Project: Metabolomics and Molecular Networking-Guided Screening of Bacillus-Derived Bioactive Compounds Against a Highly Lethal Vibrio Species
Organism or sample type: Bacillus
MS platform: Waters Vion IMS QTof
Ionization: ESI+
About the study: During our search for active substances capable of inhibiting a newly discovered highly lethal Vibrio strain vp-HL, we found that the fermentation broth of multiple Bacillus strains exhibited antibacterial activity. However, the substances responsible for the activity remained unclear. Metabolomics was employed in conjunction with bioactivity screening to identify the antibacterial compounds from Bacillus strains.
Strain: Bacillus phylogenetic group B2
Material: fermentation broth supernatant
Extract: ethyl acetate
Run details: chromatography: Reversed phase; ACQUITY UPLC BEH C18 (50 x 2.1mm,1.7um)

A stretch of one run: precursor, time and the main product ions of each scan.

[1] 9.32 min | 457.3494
strong (>30%): 457.3498
medium (5-30%): 413.3242

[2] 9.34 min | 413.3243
strong (>30%): 413.3242
medium (5-30%): 388.8533
weak (<5%): 325.2126

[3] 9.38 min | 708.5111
strong (>30%): 353.2664 551.3288 607.3917 685.4357
medium (5-30%): 413.2674 663.4553
weak (<5%): 585.5335

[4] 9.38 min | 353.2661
strong (>30%): 353.2664
weak (<5%): 226.9525 295.1950 337.2346

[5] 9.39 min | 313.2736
strong (>30%): 295.1952

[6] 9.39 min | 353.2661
strong (>30%): 324.3279

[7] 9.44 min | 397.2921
strong (>30%): 397.2927
medium (5-30%): 336.9285

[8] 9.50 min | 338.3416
strong (>30%): 158.9643

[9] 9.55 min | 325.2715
strong (>30%): 313.3299

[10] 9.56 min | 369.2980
strong (>30%): 313.3299 320.8646

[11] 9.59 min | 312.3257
strong (>30%): 312.3265
medium (5-30%): 200.9518

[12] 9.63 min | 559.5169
strong (>30%): 281.2964 393.2431 443.3099 494.5657 546.4919
medium (5-30%): 441.3235 472.9055 508.5471 525.1786 528.4818

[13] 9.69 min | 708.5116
strong (>30%): 553.3355 608.3961 691.5131
medium (5-30%): 413.2666 537.5357 611.5524 627.4415 675.4449 678.5000 679.4332 690.5160

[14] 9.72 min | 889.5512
strong (>30%): 889.5520
medium (5-30%): 839.5768
weak (<5%): 309.2797 356.0712 475.2910 626.4374 654.4273 726.4764 729.4939 748.5297 755.4914 763.5076 779.5640 805.5879

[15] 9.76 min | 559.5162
strong (>30%): 531.4856
medium (5-30%): 281.2955 283.2843 499.3726
weak (<5%): 255.2500 309.3249 472.3471 494.5674 557.5067

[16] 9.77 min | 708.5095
strong (>30%): 406.3302 550.6275 663.4530
medium (5-30%): 313.2719 527.4002 532.4890 537.5343 591.3757 609.3973 660.5730 705.5246 705.5339
weak (<5%): 545.4539 565.5679

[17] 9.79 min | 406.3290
strong (>30%): 200.9529 310.9287 320.8633
medium (5-30%): 355.0716

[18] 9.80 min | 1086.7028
strong (>30%): 1064.7209 1086.7036
medium (5-30%): 685.4374 1044.6566 1046.7109
weak (<5%): 667.4376 699.4676 1072.6925

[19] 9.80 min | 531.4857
strong (>30%): 531.4856
medium (5-30%): 281.2955 429.2948 471.3419
weak (<5%): 327.0777 373.2320 453.2922 463.3080 472.3471 477.3250 494.5674 508.5497 514.3945 515.3552

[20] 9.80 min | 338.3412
strong (>30%): 200.9529 252.8783 320.8633

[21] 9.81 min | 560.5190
strong (>30%): 531.4856 532.4891
medium (5-30%): 406.3300 429.2948 471.3419
weak (<5%): 309.3249 327.0777 472.3471 485.3565 494.5674 557.5067

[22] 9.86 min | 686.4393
strong (>30%): 495.2657 551.3283
medium (5-30%): 647.4200 659.5682 663.4546 686.4400
weak (<5%): 369.1985

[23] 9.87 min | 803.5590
strong (>30%): 647.4202
medium (5-30%): 302.2149 406.3303 411.1869 438.1896 531.4855 534.4885 608.3954 621.4254 641.1465 641.4131 705.5469 707.4567 783.3977

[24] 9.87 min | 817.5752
strong (>30%): 647.4202
medium (5-30%): 302.2149 406.3303 411.1869 438.1896 531.4855 534.4885 608.3954 621.4254 641.1465 641.4131 707.4567 735.4902 783.3977

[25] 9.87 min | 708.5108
strong (>30%): 551.3283 607.3902 685.4367
medium (5-30%): 613.5629 647.4200 659.5682 663.4546 686.4400
weak (<5%): 369.1985

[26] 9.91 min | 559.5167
strong (>30%): 531.4856 559.5167
medium (5-30%): 471.3426
weak (<5%): 253.2654 255.2515 296.2967 311.2940 401.2642 411.1890 443.3083 485.3580 494.5686 531.3262 545.5003

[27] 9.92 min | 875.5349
strong (>30%): 875.5350
medium (5-30%): 399.2856 612.4205 825.5583
weak (<5%): 527.3319 640.4155 654.4265 665.4679 740.4711 807.5488 841.5796 853.5567 865.6215 868.5695

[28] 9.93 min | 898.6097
strong (>30%): 875.5350
medium (5-30%): 399.2856 541.3486 612.4205 754.4852 825.5583 889.5505
weak (<5%): 427.2804 821.5642

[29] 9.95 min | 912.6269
strong (>30%): 889.5514
medium (5-30%): 839.5744
weak (<5%): 754.4852

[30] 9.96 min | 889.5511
strong (>30%): 889.5514
medium (5-30%): 839.5744
weak (<5%): 413.3011 427.2804 441.2964 608.3921 626.4389 654.4302 726.4907 754.4852 768.4981 821.5642 867.5692

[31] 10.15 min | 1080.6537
strong (>30%): 1036.6907 1058.6731
medium (5-30%): 685.4405 1018.6821 1072.6901 1080.6549

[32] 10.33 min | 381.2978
strong (>30%): 323.2264
